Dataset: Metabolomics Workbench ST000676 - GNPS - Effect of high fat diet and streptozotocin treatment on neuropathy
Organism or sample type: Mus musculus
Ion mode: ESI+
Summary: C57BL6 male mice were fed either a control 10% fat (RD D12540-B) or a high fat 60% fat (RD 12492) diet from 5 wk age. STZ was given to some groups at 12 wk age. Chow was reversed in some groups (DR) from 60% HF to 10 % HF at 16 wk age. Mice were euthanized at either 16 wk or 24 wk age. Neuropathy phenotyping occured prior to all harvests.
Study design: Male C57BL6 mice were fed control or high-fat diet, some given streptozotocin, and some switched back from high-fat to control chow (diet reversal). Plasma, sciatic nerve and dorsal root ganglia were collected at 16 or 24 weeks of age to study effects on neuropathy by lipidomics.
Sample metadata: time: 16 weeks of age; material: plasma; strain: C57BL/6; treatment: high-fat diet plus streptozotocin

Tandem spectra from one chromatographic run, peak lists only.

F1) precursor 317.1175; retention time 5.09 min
|mz|Relative (%)|
|:---|:---|
|59.0624|3|
|59.0689|1|
|88.1113|1|
|102.0924|2|
|128.9539|13|
|174.0698|3|
|210.9951|5|
|254.9737|1|
|256.9620|9|
|282.2484|18|
|283.1080|1|
|317.1140|100|

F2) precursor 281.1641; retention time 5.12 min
|mz|Relative (%)|
|:---|:---|
|65.0407|1|
|93.0364|2|
|121.0289|5|
|122.0334|3|
|123.0343|3|
|149.0228|52|
|150.0268|82|
|151.0281|100|
|205.0859|4|
|206.0897|7|
|207.0914|18|
|239.1683|1|
|281.1658|24|

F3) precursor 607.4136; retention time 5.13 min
|mz|Relative (%)|
|:---|:---|
|124.0070|2|
|217.1100|2|
|334.2415|10|
|348.2547|7|
|352.2520|22|
|366.2661|11|
|572.4678|9|
|572.4938|4|
|590.4825|100|
|607.4080|22|

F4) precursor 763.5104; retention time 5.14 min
|mz|Relative (%)|
|:---|:---|
|111.0912|15|
|143.1152|14|
|143.1519|34|
|184.0718|31|
|301.1413|100|
|413.2590|11|
|485.3600|20|
|616.1599|14|
|616.1860|42|
|676.5405|25|
|676.5529|21|
|681.5619|24|
|697.5275|21|
|703.5182|33|

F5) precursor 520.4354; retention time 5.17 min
|mz|Relative (%)|
|:---|:---|
|88.0772|2|
|88.1127|57|
|102.1263|2|
|130.1120|2|
|133.0915|2|
|184.0709|7|
|377.0882|2|
|414.2727|3|
|433.1662|1|
|503.2227|2|
|503.3126|14|
|503.3592|3|
|518.7502|2|
|520.4353|100|

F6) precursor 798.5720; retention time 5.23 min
|mz|Relative (%)|
|:---|:---|
|113.1332|1|
|149.0228|5|
|167.0330|2|
|184.0733|10|
|261.1489|1|
|279.1582|3|
|391.2828|37|
|408.3142|1|
|496.3375|1|
|780.5541|19|
|798.5627|100|

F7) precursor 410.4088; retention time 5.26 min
|mz|Relative (%)|
|:---|:---|
|59.0639|43|
|88.1106|10|
|149.0230|86|
|150.0249|64|
|151.0241|35|
|167.0344|18|
|168.0388|19|
|280.1646|12|
|281.1548|12|
|352.3561|26|
|393.2927|100|
|393.3268|15|
|393.3813|10|
|410.4049|78|

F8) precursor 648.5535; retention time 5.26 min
|mz|Relative (%)|
|:---|:---|
|159.1150|2|
|173.1306|1|
|313.2174|1|
|319.2396|4|
|337.2517|13|
|343.2577|1|
|355.2625|77|
|373.2739|89|
|391.2839|100|
|613.5200|3|
|631.5305|13|
|648.5533|49|

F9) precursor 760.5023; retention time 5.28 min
|mz|Relative (%)|
|:---|:---|
|184.0730|20|
|185.0753|3|
|309.2979|1|
|619.4684|1|
|701.5590|8|
|702.5601|100|
|743.5474|2|

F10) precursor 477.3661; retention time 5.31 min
|mz|Relative (%)|
|:---|:---|
|57.0723|7|
|59.0631|47|
|149.0309|5|
|335.1891|77|
|361.1028|49|
|417.1500|68|
|417.1723|18|
|419.3574|36|
|460.2690|10|
|460.2931|100|

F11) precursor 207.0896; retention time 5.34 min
|mz|Relative (%)|
|:---|:---|
|148.1181|24|
|149.1048|12|
|150.0270|37|
|151.0293|73|
|165.9654|100|

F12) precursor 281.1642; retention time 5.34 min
|mz|Relative (%)|
|:---|:---|
|93.0362|2|
|94.0388|2|
|121.0278|4|
|122.0312|3|
|123.0327|3|
|149.0235|55|
|150.0261|80|
|151.0284|100|
|205.0837|2|
|206.0902|8|
|207.0893|17|
|265.0249|1|
|281.1637|23|

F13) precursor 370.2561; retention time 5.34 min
|mz|Relative (%)|
|:---|:---|
|88.1142|3|
|118.9219|7|
|162.9499|15|
|173.1311|3|
|222.0200|13|
|239.1406|3|
|262.2586|6|
|302.1558|3|
|353.2910|4|
|353.3414|10|
|353.3595|6|
|361.2522|20|
|361.7498|6|
|370.2561|100|

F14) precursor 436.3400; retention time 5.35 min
|mz|Relative (%)|
|:---|:---|
|149.0255|44|
|167.0347|7|
|261.0511|4|
|279.1452|4|
|377.1207|17|
|377.1385|7|
|391.2866|37|
|395.1143|13|
|401.3141|3|
|419.1576|12|
|419.1776|5|
|419.2030|4|
|419.3116|14|
|436.3408|100|

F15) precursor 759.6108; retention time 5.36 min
|mz|Relative (%)|
|:---|:---|
|139.1185|1|
|184.0721|23|
|308.2896|1|
|683.5540|2|
|700.4977|2|
|701.5566|100|
|742.5409|1|

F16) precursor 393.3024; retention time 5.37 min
|mz|Relative (%)|
|:---|:---|
|57.0721|3|
|71.0871|4|
|113.1357|3|
|149.0230|100|
|150.0262|84|
|151.0266|55|
|167.0323|12|
|168.0361|13|
|169.0400|10|
|262.1469|4|
|263.1571|4|
|279.1528|3|
|280.1637|16|
|281.1634|9|

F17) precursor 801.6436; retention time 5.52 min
|mz|Relative (%)|
|:---|:---|
|184.0730|15|
|219.1736|1|
|392.2854|1|
|617.4506|1|
|618.4549|4|
|619.4604|1|
|684.4925|1|
|741.4462|1|
|742.4510|4|
|743.5499|2|
|776.5326|1|
|783.6191|1|
|801.6420|100|

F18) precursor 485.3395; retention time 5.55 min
|mz|Relative (%)|
|:---|:---|
|59.0625|17|
|384.3264|1|
|465.4249|3|
|467.3483|1|
|467.3681|1|
|467.4520|2|
|485.3429|100|

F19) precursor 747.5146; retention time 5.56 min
|mz|Relative (%)|
|:---|:---|
|184.0739|9|
|301.1402|100|
|469.3651|53|
|575.5004|3|
|689.5544|41|
|747.5133|67|

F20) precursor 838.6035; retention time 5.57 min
|mz|Relative (%)|
|:---|:---|
|184.0722|8|
|649.5158|1|
|655.4886|1|
|753.5204|2|
|780.5518|100|
|838.6017|33|

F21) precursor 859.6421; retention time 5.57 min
|mz|Relative (%)|
|:---|:---|
|413.2657|100|
|469.3657|18|
|599.5153|1|
|777.5249|3|
|801.5699|1|

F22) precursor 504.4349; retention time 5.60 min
|mz|Relative (%)|
|:---|:---|
|138.0659|2|
|149.0244|2|
|167.0442|1|
|261.9597|2|
|279.1450|1|
|279.1657|1|
|391.2938|3|
|403.3494|5|
|446.3772|16|
|469.3749|5|
|487.3088|1|
|487.4677|2|
|502.8091|1|
|504.4366|100|

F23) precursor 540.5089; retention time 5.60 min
|mz|Relative (%)|
|:---|:---|
|59.0632|17|
|88.1143|7|
|89.1128|3|
|150.0275|3|
|261.1118|3|
|372.9812|4|
|411.3265|7|
|453.3701|4|
|464.4374|3|
|496.2981|7|
|496.3269|7|
|505.4854|4|
|523.4440|5|
|540.5092|100|

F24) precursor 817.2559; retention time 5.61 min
|mz|Relative (%)|
|:---|:---|
|179.1057|14|
|184.0719|21|
|219.1734|27|
|470.2262|8|
|526.2720|4|
|582.3558|6|
|688.4075|7|
|730.5349|100|
|744.4456|4|
|744.4924|5|
|800.5231|24|
|806.5753|5|
|814.9340|4|
|817.2570|39|

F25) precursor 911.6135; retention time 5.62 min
|mz|Relative (%)|
|:---|:---|
|516.3125|1|
|517.2983|1|
|517.3146|1|
|643.4446|1|
|767.4450|2|
|767.4833|1|
|807.4965|1|
|826.5359|17|
|829.5294|1|
|853.5518|1|
|853.6152|1|
|867.5355|6|
|908.6649|1|
|911.6108|100|

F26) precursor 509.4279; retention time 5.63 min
|mz|Relative (%)|
|:---|:---|
|59.0623|25|
|118.0881|3|
|119.0265|10|
|193.1158|2|
|225.1462|3|
|237.1446|4|
|301.1285|3|
|301.1418|7|
|391.3131|3|
|409.3116|3|
|409.3460|3|
|451.3732|23|
|451.4004|5|
|509.4320|100|

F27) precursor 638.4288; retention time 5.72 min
|mz|Relative (%)|
|:---|:---|
|88.1121|6|
|223.0521|3|
|271.2009|1|
|279.1149|2|
|335.1786|4|
|397.0641|1|
|453.1205|4|
|509.1855|19|
|565.2491|14|
|621.3069|100|
|638.4330|38|

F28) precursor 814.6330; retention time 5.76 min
|mz|Relative (%)|
|:---|:---|
|184.0732|11|
|631.4663|3|
|755.4636|3|
|756.5524|100|

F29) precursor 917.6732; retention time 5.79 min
|mz|Relative (%)|
|:---|:---|
|184.0733|6|
|640.5353|3|
|778.5334|1|
|830.5637|100|
|900.5767|1|

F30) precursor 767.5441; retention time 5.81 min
|mz|Relative (%)|
|:---|:---|
|184.0722|15|
|502.3289|1|
|573.4826|1|
|584.4914|2|
|595.4688|8|
|626.5256|8|
|708.4907|4|
|719.4639|11|
|756.5504|100|
|757.5564|13|
|767.5483|77|

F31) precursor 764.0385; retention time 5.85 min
|mz|Relative (%)|
|:---|:---|
|184.0725|76|
|542.4913|11|
|619.4726|11|
|623.4962|9|
|666.4850|22|
|703.5713|43|
|704.5794|37|
|705.5803|79|
|706.5770|8|
|725.5549|100|
|726.5576|18|
|734.0381|12|
|743.4591|16|
|764.0475|58|

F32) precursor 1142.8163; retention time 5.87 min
|mz|Relative (%)|
|:---|:---|
|703.5693|38|
|704.5710|4|
|704.5927|5|
|725.5577|67|
|726.5632|21|
|778.5294|11|
|779.5226|6|
|780.5448|10|
|780.5732|6|
|782.5769|5|
|802.5261|7|
|804.5559|6|
|1111.8101|6|
|1142.8229|100|

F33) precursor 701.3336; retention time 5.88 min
|mz|Relative (%)|
|:---|:---|
|184.0719|100|
|550.3859|4|
|550.4083|15|
|684.4697|31|

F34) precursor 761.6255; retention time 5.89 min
|mz|Relative (%)|
|:---|:---|
|184.0731|22|
|685.5581|1|
|703.5724|100|
|761.6178|26|

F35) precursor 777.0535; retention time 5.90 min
|mz|Relative (%)|
|:---|:---|
|184.0718|12|
|542.4866|9|
|645.4605|2|
|645.4839|12|
|646.5040|2|
|666.4809|22|
|667.4826|2|
|725.5518|100|
|726.5640|13|
|756.5475|5|
|768.5664|2|
|769.4758|16|
|769.5278|2|
|777.0466|24|

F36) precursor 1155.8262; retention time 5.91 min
|mz|Relative (%)|
|:---|:---|
|666.4725|8|
|703.5750|6|
|725.5493|79|
|726.5546|20|
|727.5552|5|
|745.4679|5|
|782.5651|4|
|804.5495|58|
|805.5378|6|
|805.5854|4|
|828.5406|6|
|1124.8101|4|
|1152.1084|5|
|1155.8220|100|

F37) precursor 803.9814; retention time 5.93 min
|mz|Relative (%)|
|:---|:---|
|146.9817|7|
|184.0724|56|
|185.0757|3|
|599.5004|14|
|621.4821|83|
|745.4733|100|
|745.5507|48|
|746.5627|4|
|778.5247|3|
|779.5286|3|
|782.5590|38|
|783.5679|45|
|784.5741|15|
|801.9770|4|

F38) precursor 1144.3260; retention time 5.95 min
|mz|Relative (%)|
|:---|:---|
|703.5678|21|
|704.5737|10|
|725.5546|36|
|726.5543|30|
|727.5626|10|
|728.5247|9|
|756.5452|11|
|778.5258|18|
|779.5361|13|
|782.5731|12|
|804.5470|22|
|805.5413|10|
|1127.7195|8|
|1144.3210|100|

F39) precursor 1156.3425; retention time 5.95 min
|mz|Relative (%)|
|:---|:---|
|719.4618|7|
|725.5548|100|
|726.5322|10|
|726.5661|39|
|745.4888|7|
|766.5560|7|
|778.5336|98|
|779.5175|10|
|779.5561|11|
|783.5678|7|
|804.5508|81|
|805.5519|47|
|806.5435|7|
|828.5516|7|

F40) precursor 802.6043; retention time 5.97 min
|mz|Relative (%)|
|:---|:---|
|184.0725|13|
|219.1736|13|
|220.1771|5|
|619.4669|4|
|743.4601|4|
|744.5506|100|
|782.5657|4|
|785.5285|3|

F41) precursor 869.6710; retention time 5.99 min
|mz|Relative (%)|
|:---|:---|
|184.0722|8|
|588.2565|1|
|756.5693|2|
|782.5663|100|
|811.5912|5|

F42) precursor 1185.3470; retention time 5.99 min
|mz|Relative (%)|
|:---|:---|
|725.5370|10|
|751.5701|7|
|752.5952|9|
|756.5593|7|
|778.5198|20|
|778.5496|15|
|779.5233|14|
|782.5798|12|
|784.5392|9|
|804.5308|13|
|805.5518|21|
|806.5548|11|
|831.5778|7|
|1185.3304|100|

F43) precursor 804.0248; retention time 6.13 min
|mz|Relative (%)|
|:---|:---|
|124.9932|3|
|184.0735|100|
|185.0804|8|
|219.1670|4|
|221.1848|6|
|621.4857|10|
|663.5290|3|
|745.4799|22|
|782.5418|14|
|782.5715|17|
|782.6097|14|
|783.5505|25|
|783.5933|39|
|784.5587|22|

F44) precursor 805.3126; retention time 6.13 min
|mz|Relative (%)|
|:---|:---|
|124.9986|3|
|184.0733|100|
|621.5209|2|
|622.4924|5|
|746.4667|6|
|782.5755|8|
|783.5663|5|
|787.6312|4|

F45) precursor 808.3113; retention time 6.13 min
|mz|Relative (%)|
|:---|:---|
|86.0971|3|
|124.9999|8|
|184.0725|100|
|185.0753|45|
|186.0772|22|
|497.3434|2|
|805.9973|12|

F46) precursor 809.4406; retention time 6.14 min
|mz|Relative (%)|
|:---|:---|
|124.9996|5|
|184.0730|100|
|185.0760|53|
|186.0776|38|
|187.0803|5|
|807.0026|9|

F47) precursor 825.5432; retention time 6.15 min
|mz|Relative (%)|
|:---|:---|
|184.0745|1|
|367.1938|1|
|478.3289|11|
|479.3309|1|
|550.3293|11|
|551.3344|2|
|623.5051|4|
|697.4210|4|
|697.9146|1|
|785.4378|2|
|806.5712|4|
|807.5762|2|
|808.5872|1|
|825.5442|100|

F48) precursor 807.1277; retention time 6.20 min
|mz|Relative (%)|
|:---|:---|
|86.0975|2|
|124.9999|5|
|184.0729|100|
|185.0759|19|
|803.9931|2|
|804.9917|6|

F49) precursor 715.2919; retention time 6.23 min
|mz|Relative (%)|
|:---|:---|
|184.0754|16|
|573.4775|3|
|574.4695|31|
|574.4930|100|
|574.5104|37|

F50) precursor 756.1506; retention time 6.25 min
|mz|Relative (%)|
|:---|:---|
|184.0728|100|

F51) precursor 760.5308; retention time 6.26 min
|mz|Relative (%)|
|:---|:---|
|86.0980|3|
|125.0000|8|
|184.0728|100|
|185.0755|58|
|186.0774|35|
|497.3411|3|
|498.3431|3|
|577.5074|2|
|758.1503|15|

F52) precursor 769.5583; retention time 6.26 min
|mz|Relative (%)|
|:---|:---|
|146.9805|1|
|184.0726|19|
|185.0785|1|
|575.5049|3|
|597.4880|11|
|598.4809|1|
|721.4769|13|
|722.4744|2|
|758.5682|100|
|759.5717|16|
|760.5499|1|
|760.5875|2|
|761.5812|2|
|762.5795|2|

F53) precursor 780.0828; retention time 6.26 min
|mz|Relative (%)|
|:---|:---|
|146.9819|7|
|184.0730|39|
|185.0749|4|
|575.5027|15|
|597.4815|60|
|721.4761|86|
|758.5648|69|
|759.5704|100|
|760.5743|49|

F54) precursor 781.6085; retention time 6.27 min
|mz|Relative (%)|
|:---|:---|
|146.9820|9|
|184.0734|46|
|575.5001|5|
|576.5097|19|
|597.4820|15|
|598.4878|68|
|621.4720|4|
|721.4810|13|
|722.4795|100|
|745.4753|6|
|758.5671|53|
|759.5724|6|

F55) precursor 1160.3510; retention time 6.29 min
|mz|Relative (%)|
|:---|:---|
|184.0730|8|
|621.4812|2|
|721.4750|8|
|745.4784|4|
|758.5663|58|
|759.5660|6|
|780.5471|100|
|781.5535|22|
|782.5634|28|
|782.6158|2|
|783.5615|2|
|804.5493|47|
|805.5723|2|
|1160.3384|33|

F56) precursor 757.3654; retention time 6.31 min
|mz|Relative (%)|
|:---|:---|
|124.9979|2|
|184.0726|100|
|185.0753|7|
|186.0775|2|
|496.3411|3|
|502.3308|2|
|616.5302|8|
|754.5498|2|

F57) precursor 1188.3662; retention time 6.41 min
|mz|Relative (%)|
|:---|:---|
|184.0727|7|
|747.4893|3|
|758.5746|3|
|759.5707|2|
|783.5683|3|
|784.5809|100|
|785.5878|43|
|786.5914|13|
|806.5627|58|
|807.5685|55|
|808.5807|49|
|809.5844|6|
|812.5510|2|
|1188.3573|55|

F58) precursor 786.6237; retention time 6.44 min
|mz|Relative (%)|
|:---|:---|
|124.9996|4|
|184.0726|100|
|185.0757|53|
|186.0774|25|
|784.0809|12|

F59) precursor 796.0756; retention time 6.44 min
|mz|Relative (%)|
|:---|:---|
|125.0001|2|
|184.0741|100|
|185.0770|2|
|623.4986|9|
|624.5130|9|
|747.4920|12|
|748.4941|9|
|784.5844|87|
|785.5884|80|
|786.5907|4|
|790.5560|2|
|790.5842|2|
|794.0439|3|
|796.0769|15|

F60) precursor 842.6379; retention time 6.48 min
|mz|Relative (%)|
|:---|:---|
|184.0729|10|
|659.4981|1|
|783.4920|2|
|784.5833|100|
|842.6309|27|

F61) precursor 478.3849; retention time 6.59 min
|mz|Relative (%)|
|:---|:---|
|88.1129|100|
|478.3913|61|

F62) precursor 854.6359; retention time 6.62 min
|mz|Relative (%)|
|:---|:---|
|184.0732|11|
|756.5448|1|
|767.5788|1|
|795.4864|1|
|796.5864|100|

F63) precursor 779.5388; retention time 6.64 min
|mz|Relative (%)|
|:---|:---|
|184.0720|9|
|478.3286|21|
|504.3444|27|
|577.5178|13|
|579.5311|12|
|580.5369|100|
|638.5192|96|
|651.4402|8|
|666.2874|5|
|720.5290|14|
|739.4598|5|
|760.5884|9|
|772.5778|5|
|773.5943|5|

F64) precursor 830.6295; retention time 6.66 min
|mz|Relative (%)|
|:---|:---|
|184.0737|30|
|219.1736|12|
|220.1761|9|
|614.5497|5|
|647.4660|5|
|647.4987|9|
|689.5278|5|
|743.5872|4|
|757.4854|6|
|757.5134|8|
|760.5989|5|
|771.4822|17|
|772.5849|100|
|813.5659|36|

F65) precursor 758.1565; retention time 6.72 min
|mz|Relative (%)|
|:---|:---|
|124.9994|2|
|184.0730|100|
|185.0755|6|
|740.6182|2|

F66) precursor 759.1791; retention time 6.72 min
|mz|Relative (%)|
|:---|:---|
|124.9982|2|
|184.0727|100|
|185.0766|17|
|186.0806|3|

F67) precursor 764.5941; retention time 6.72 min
|mz|Relative (%)|
|:---|:---|
|184.0725|10|
|185.0756|5|
|186.0775|5|
|187.0796|1|
|579.5349|19|
|764.5951|100|

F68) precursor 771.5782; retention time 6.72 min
|mz|Relative (%)|
|:---|:---|
|184.0726|89|
|185.0757|11|
|504.3360|2|
|577.5136|3|
|599.4993|8|
|723.4904|15|
|760.5837|100|
|761.5828|16|

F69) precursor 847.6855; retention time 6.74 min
|mz|Relative (%)|
|:---|:---|
|184.0724|12|
|760.5829|100|
|834.5958|4|
|835.5969|3|
|835.6298|1|
|836.6036|5|
|837.5951|2|
|837.6279|1|

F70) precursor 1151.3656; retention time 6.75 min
|mz|Relative (%)|
|:---|:---|
|184.0726|7|
|599.4860|4|
|723.5010|7|
|760.5153|2|
|760.5743|86|
|761.5721|14|
|761.5997|8|
|782.5661|100|
|782.6282|1|
|783.5267|2|
|783.5616|9|
|834.5958|4|
|835.5788|3|
|1151.3685|27|

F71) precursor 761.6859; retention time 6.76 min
|mz|Relative (%)|
|:---|:---|
|86.0976|3|
|124.9995|8|
|184.0723|100|
|185.0750|46|
|496.3384|3|
|497.3413|4|
|578.5211|2|
|759.1586|15|

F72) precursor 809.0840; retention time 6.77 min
|mz|Relative (%)|
|:---|:---|
|184.0729|63|
|579.5305|9|
|673.5135|12|
|674.5201|12|
|723.4921|10|
|749.5093|9|
|750.5118|13|
|760.5809|97|
|761.5807|93|
|782.5620|100|
|783.5641|82|
|797.5095|15|
|798.5118|14|
|809.0803|31|

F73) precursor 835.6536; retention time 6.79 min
|mz|Relative (%)|
|:---|:---|
|86.0974|4|
|124.9995|9|
|184.0719|100|
|184.9606|6|
|185.0744|38|
|524.3690|3|
|525.3704|5|
|652.5338|3|
|832.9386|27|

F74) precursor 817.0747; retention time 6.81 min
|mz|Relative (%)|
|:---|:---|
|184.0720|44|
|526.3334|24|
|633.5256|22|
|634.5261|16|
|634.5693|18|
|675.4266|20|
|758.5419|17|
|759.5646|20|
|782.5830|17|
|786.6028|100|
|806.5887|38|
|810.6017|25|
|811.5945|15|
|817.0682|73|

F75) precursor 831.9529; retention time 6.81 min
|mz|Relative (%)|
|:---|:---|
|146.9817|1|
|184.0729|27|
|185.0754|2|
|627.5291|2|
|627.5521|1|
|649.5165|35|
|773.5051|36|
|786.6001|5|
|809.0132|2|
|810.5980|81|
|811.6021|100|
|812.6005|27|
|813.6032|1|

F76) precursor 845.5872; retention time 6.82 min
|mz|Relative (%)|
|:---|:---|
|184.0730|11|
|185.0767|1|
|773.5133|1|
|786.6041|11|
|787.6013|100|
|811.5898|1|
|834.5842|3|
|845.5817|5|

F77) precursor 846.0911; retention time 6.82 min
|mz|Relative (%)|
|:---|:---|
|184.0729|19|
|185.0761|3|
|651.5299|3|
|786.5986|10|
|787.6044|100|
|788.6094|32|
|797.4969|1|
|810.5993|3|
|811.6033|2|
|812.6107|2|
|832.5705|2|
|834.5942|2|
|835.5802|3|

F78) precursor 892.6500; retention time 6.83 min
|mz|Relative (%)|
|:---|:---|
|184.0712|8|
|526.3368|2|
|627.5159|2|
|809.5854|2|
|810.5822|8|
|810.6230|3|
|832.5549|2|
|834.6022|100|
|892.6373|22|

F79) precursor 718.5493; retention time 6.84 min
|mz|Relative (%)|
|:---|:---|
|184.0724|26|
|308.2939|1|
|339.2908|1|
|577.5145|100|

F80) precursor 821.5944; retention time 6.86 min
|mz|Relative (%)|
|:---|:---|
|184.0726|31|
|185.0760|3|
|649.5176|13|
|650.5143|2|
|652.5307|5|
|773.5075|13|
|774.5198|2|
|808.5731|2|
|809.5752|2|
|810.5975|100|
|811.6004|14|
|812.6074|5|
|813.6122|3|
|814.6093|2|

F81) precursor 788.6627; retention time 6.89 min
|mz|Relative (%)|
|:---|:---|
|86.0979|3|
|124.9993|8|
|184.0720|100|
|185.0748|58|
|186.0765|36|
|525.3729|3|
|526.3742|3|
|786.0904|18|

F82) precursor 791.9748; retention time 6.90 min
|mz|Relative (%)|
|:---|:---|
|184.0722|3|
|185.0753|1|
|186.0778|2|
|341.3044|1|
|651.5328|100|

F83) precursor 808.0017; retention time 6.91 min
|mz|Relative (%)|
|:---|:---|
|146.9808|7|
|184.0723|48|
|185.0776|5|
|465.2328|2|
|502.3299|2|
|603.5297|15|
|625.5132|67|
|652.5380|2|
|749.5049|89|
|786.5979|87|
|787.6003|100|
|788.6063|30|
|805.9576|1|
|806.0029|4|

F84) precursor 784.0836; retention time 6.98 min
|mz|Relative (%)|
|:---|:---|
|125.0016|3|
|184.0726|100|
|185.0767|5|
|628.5220|3|
|629.5433|5|
|758.5671|3|
|758.5879|3|
|764.6180|5|
|765.6086|4|
|776.6161|3|
|780.5525|3|
|781.5848|6|
|782.0778|3|
|784.0854|4|

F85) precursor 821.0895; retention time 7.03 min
|mz|Relative (%)|
|:---|:---|
|184.0731|27|
|185.0750|3|
|186.0769|1|
|680.5711|2|
|749.5081|1|
|775.5226|1|
|808.5804|7|
|810.6135|2|
|811.5994|5|
|812.6164|100|
|813.6162|12|
|814.5941|1|
|814.6279|1|

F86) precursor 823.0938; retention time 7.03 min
|mz|Relative (%)|
|:---|:---|
|184.0727|47|
|651.5348|11|
|681.5803|5|
|682.5833|8|
|775.5240|16|
|808.5890|7|
|809.5798|8|
|810.5983|29|
|811.5960|17|
|812.6138|100|
|813.6144|28|
|814.6334|10|
|815.6425|8|
|823.0929|19|

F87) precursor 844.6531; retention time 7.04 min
|mz|Relative (%)|
|:---|:---|
|184.0730|12|
|786.6003|100|

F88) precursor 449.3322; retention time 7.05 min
|mz|Relative (%)|
|:---|:---|
|59.0633|100|
|167.1017|1|
|171.1572|5|
|350.3447|6|
|367.1613|6|
|405.3727|2|
|406.3892|3|
|407.3819|27|
|431.3687|9|

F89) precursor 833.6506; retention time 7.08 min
|mz|Relative (%)|
|:---|:---|
|184.0733|51|
|649.5184|11|
|650.5180|50|
|654.6024|8|
|746.6022|100|
|773.5178|10|
|774.5074|54|
|775.5162|8|
|775.5776|8|
|775.6046|19|
|808.5795|9|
|812.6165|89|
|813.6207|83|
|816.6578|10|

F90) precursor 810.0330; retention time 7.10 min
|mz|Relative (%)|
|:---|:---|
|124.9998|2|
|184.0733|100|
|601.5161|2|
|604.5445|2|
|626.5126|3|
|651.5348|4|
|726.5001|2|
|750.5063|4|
|762.5967|2|
|775.5198|4|
|776.5250|2|
|784.5827|20|
|785.5861|11|
|808.0088|3|

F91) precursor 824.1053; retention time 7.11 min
|mz|Relative (%)|
|:---|:---|
|124.9997|2|
|184.0736|100|
|185.0762|3|
|538.3848|2|
|651.5276|1|
|776.5320|1|
|812.6119|12|
|813.6186|11|
|814.6115|1|
|821.9795|4|
|822.0220|1|
|824.1027|3|
